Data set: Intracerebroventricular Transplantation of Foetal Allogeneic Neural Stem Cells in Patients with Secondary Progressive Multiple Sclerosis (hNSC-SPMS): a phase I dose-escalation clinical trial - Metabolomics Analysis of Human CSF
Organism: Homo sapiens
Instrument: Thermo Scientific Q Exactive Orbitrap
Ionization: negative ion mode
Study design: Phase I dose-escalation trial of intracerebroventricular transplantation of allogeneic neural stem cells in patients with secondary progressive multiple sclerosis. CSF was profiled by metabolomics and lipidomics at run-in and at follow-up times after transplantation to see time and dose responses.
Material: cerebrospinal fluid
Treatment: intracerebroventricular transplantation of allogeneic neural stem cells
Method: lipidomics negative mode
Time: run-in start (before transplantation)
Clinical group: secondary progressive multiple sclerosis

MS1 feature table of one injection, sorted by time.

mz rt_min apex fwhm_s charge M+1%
326.9264 0.52 1.6e4 4 - -
262.1200 0.52 1.1e4 10 - -
294.1463 0.52 8.9e3 4 - -
305.0314 0.53 4.8e4 8 - -
152.9672 0.53 1.7e4 9 - -
140.8411 0.53 1.5e4 2 - -
324.9255 0.53 1.4e4 3 - -
310.9314 0.53 1.3e4 3 - -
282.1828 0.53 1.0e4 6 - -
247.0314 0.53 1.8e4 7 - -
268.1670 0.53 1.2e4 39 - -
168.0364 0.53 1.1e4 4 - -
433.0193 0.53 1.0e4 11 - -
242.0378 0.54 2.5e4 9 - -
243.0358 0.54 2.2e4 9 - -
184.1084 0.54 1.5e4 39 - -
168.0403 0.54 1.2e4 5 - -
221.0930 0.54 9.9e3 4 - -
143.9904 0.55 1.6e4 55 - -
522.0835 0.55 1.1e4 3 - -
173.1175 0.55 1.1e4 5 - -
244.1092 0.55 1.0e4 9 - -
246.1357 0.55 1.0e4 8 - -
154.1057 0.55 9.3e3 4 - -
431.1237 0.56 1.6e4 41 - -
282.9952 0.56 9.7e3 9 - -
299.1515 0.56 9.4e3 5 - -
144.1019 0.56 9.2e3 6 - -
170.0716 0.56 8.0e3 3 - -
224.1288 0.56 1.5e4 40 - -
286.9343 0.56 9.7e3 7 - -
181.0351 0.57 2.8e4 14 - -
552.9979 0.57 7.9e3 2 - -
171.0192 0.58 1.5e4 59 - -
227.0219 0.58 1.4e4 22 - -
257.1407 0.58 9.0e3 3 - -
190.0616 0.58 8.7e3 6 - -
130.0399 0.58 3.3e4 57 - -
258.1249 0.58 1.2e4 36 - -
270.1360 0.58 1.1e4 31 - -
275.1149 0.58 1.0e4 5 - -
211.1336 0.58 9.0e3 7 - -
259.0829 0.59 1.0e4 4 - -
218.1295 0.60 1.8e4 40 - -
165.0854 0.60 9.2e3 8 - -
226.0288 0.60 1.2e4 12 - -
255.1251 0.60 9.9e3 5 - -
128.0341 0.61 9.1e3 10 - -
180.0771 0.62 2.4e4 41 - -
218.0932 0.62 2.1e4 42 - -
189.1239 0.62 1.1e4 35 - -
183.1021 0.62 9.7e3 17 - -
158.0352 0.62 8.7e3 10 - -
179.0706 0.62 6.7e3 2 - -
279.1465 0.63 1.1e4 17 - -
288.1469 0.63 9.7e3 18 - -
227.0042 0.63 1.1e4 2 - -
522.0833 0.63 1.1e4 6 - -
202.9391 0.63 8.8e3 6 - -
162.0188 0.64 8.0e3 5 - -
191.1013 0.65 1.1e4 24 - -
151.0697 0.65 1.1e4 23 - -
265.1673 0.65 1.1e4 25 - -
214.1085 0.65 9.6e3 11 - -
133.0508 0.65 8.0e3 3 - -
259.0831 0.65 6.9e3 3 - -
189.0068 0.65 6.7e3 4 - -
153.1024 0.66 9.1e4 47 1 8
153.0660 0.66 3.9e4 63 - -
176.0922 0.66 1.6e4 14 - -
219.0885 0.66 1.0e4 26 - -
133.0760 0.66 8.0e3 6 - -
222.0883 0.66 7.8e3 3 - -
183.1132 0.67 9.6e4 113 1 10
188.0823 0.67 5.1e4 65 - -
179.0818 0.67 4.3e4 69 - -
135.0552 0.67 3.0e4 59 - -
280.1669 0.67 1.6e4 41 - -
294.1463 0.67 9.9e3 5 - -
210.0881 0.67 9.8e3 6 - -
244.1093 0.67 9.7e3 19 - -
314.9690 0.67 9.5e3 10 - -
285.1360 0.67 9.4e3 4 - -
200.0930 0.67 9.1e3 4 - -
163.0504 0.67 8.9e3 15 - -
251.1151 0.67 8.8e3 14 - -
207.0771 0.67 8.0e3 4 - -
135.0441 0.67 8.6e3 5 - -
190.0616 0.67 8.5e3 3 - -
237.1608 0.68 6.5e3 3 - -
164.8946 0.69 3.7e4 49 - -
247.1452 0.70 8.6e3 5 - -
745.1396 0.70 1.9e4 40 - -
242.2207 0.70 1.6e4 40 - -
173.1175 0.70 9.4e3 4 - -
237.1437 0.70 9.0e3 15 - -
595.1010 0.70 8.3e3 5 - -
146.0237 0.70 7.9e3 10 - -
162.8926 0.71 8.7e4 43 - -
161.8932 0.71 3.7e4 49 - -
277.1309 0.71 8.9e3 16 - -
159.8930 0.72 5.9e4 45 - -
156.0558 0.72 1.6e4 42 - -
263.1404 0.72 1.2e4 14 - -
324.1932 0.72 1.0e4 7 - -
208.0975 0.72 8.2e3 4 - -
242.1509 0.72 7.4e3 5 - -
150.0744 0.72 8.8e3 11 - -
307.1780 0.72 8.4e3 13 - -
156.8939 0.73 5.5e4 51 - -
447.0827 0.73 9.4e3 10 - -
194.0817 0.74 7.2e3 7 - -
160.8918 0.74 6.2e4 44 - -
130.0862 0.74 6.6e3 3 - -
222.0883 0.75 8.4e3 4 - -
198.0590 0.76 7.3e4 15 1 19
154.0976 0.76 2.6e4 43 - -
183.0667 0.76 9.3e3 15 - -
172.0618 0.76 7.3e3 5 - -
147.0554 0.77 2.8e4 58 - -
232.1202 0.77 1.1e4 35 - -
226.1811 0.77 8.4e3 4 - -
226.0286 0.77 7.9e3 2 - -
223.1279 0.77 7.7e3 3 - -
240.1354 0.78 1.5e4 39 - -
228.1141 0.78 9.8e3 27 - -
746.1387 0.78 7.9e3 7 - -
400.9986 0.78 6.8e3 3 - -
200.1733 0.79 9.3e3 8 - -
522.0836 0.79 9.2e3 7 - -
208.0975 0.79 8.2e3 5 - -
196.1086 0.80 3.1e4 46 - -
245.1407 0.80 1.4e4 37 - -
204.9399 0.80 1.2e4 37 - -
279.1465 0.80 1.0e4 15 - -
215.1398 0.80 8.6e3 3 - -
158.8922 0.81 3.7e4 48 - -
198.0773 0.81 1.0e4 24 - -
158.0352 0.81 8.1e3 10 - -
181.0612 0.81 8.6e3 6 - -
319.1777 0.82 8.7e3 5 - -
237.0440 0.82 7.1e3 3 - -
167.0817 0.83 6.5e4 61 - -
155.0816 0.83 3.8e4 63 - -
192.0772 0.83 2.6e4 47 - -
214.0982 0.83 1.8e4 41 - -
282.1462 0.83 1.4e4 28 - -
171.0768 0.83 1.3e4 35 - -
161.0823 0.83 1.2e4 32 - -
229.1191 0.83 1.0e4 8 - -
133.0508 0.83 9.0e3 11 - -
186.0775 0.83 8.8e3 24 - -
524.1359 0.83 8.7e3 13 - -
248.1043 0.83 7.9e3 4 - -
195.1386 0.83 7.1e3 4 - -
137.0710 0.84 1.1e5 44 - -
150.0663 0.84 1.0e5 47 - -
163.0868 0.84 7.2e4 57 - -
180.1134 0.84 2.1e4 60 - -
243.0358 0.84 1.3e4 6 - -
276.1357 0.84 1.1e4 33 - -
262.1200 0.84 1.1e4 21 - -
246.1356 0.84 9.3e3 3 - -
218.1044 0.84 9.1e3 25 - -
274.1313 0.84 7.2e3 4 - -
164.0821 0.84 1.0e5 47 1 9
165.0660 0.84 4.5e4 62 - -
166.0977 0.84 4.0e4 62 - -
204.9035 0.84 2.8e4 38 - -
238.1558 0.84 1.9e4 60 - -
242.1045 0.84 9.4e3 16 - -
210.0880 0.84 9.4e3 5 - -
231.1138 0.84 9.2e3 16 - -
372.0662 0.84 8.8e3 12 - -
299.1516 0.84 8.0e3 7 - -
192.9581 0.84 7.3e3 4 - -
249.1439 0.84 6.3e3 3 - -
250.1196 0.85 2.6e4 56 - -
187.0619 0.85 9.8e3 19 - -
293.1624 0.85 9.7e3 17 - -
209.1041 0.85 9.0e3 21 - -
172.0872 0.85 8.3e3 5 - -
222.0883 0.85 8.0e3 5 - -
253.1196 0.86 8.8e3 9 - -
286.1315 0.86 7.1e3 3 - -
303.1830 0.86 8.2e3 5 - -
225.1355 0.86 7.7e3 7 - -
177.0771 0.87 3.3e4 29 - -
179.0930 0.87 2.2e4 45 - -
203.0821 0.87 1.0e4 13 - -
226.1084 0.87 8.9e3 12 - -
200.0929 0.87 7.5e3 6 - -
197.0927 0.88 3.8e4 69 - -
224.1403 0.88 3.8e4 93 - -
191.0820 0.88 3.8e4 64 - -
136.0505 0.88 1.8e4 41 - -
277.1560 0.88 1.0e4 6 - -
190.0617 0.88 9.9e3 9 - -
319.1777 0.88 9.5e3 8 - -
218.9989 0.88 9.0e3 8 - -
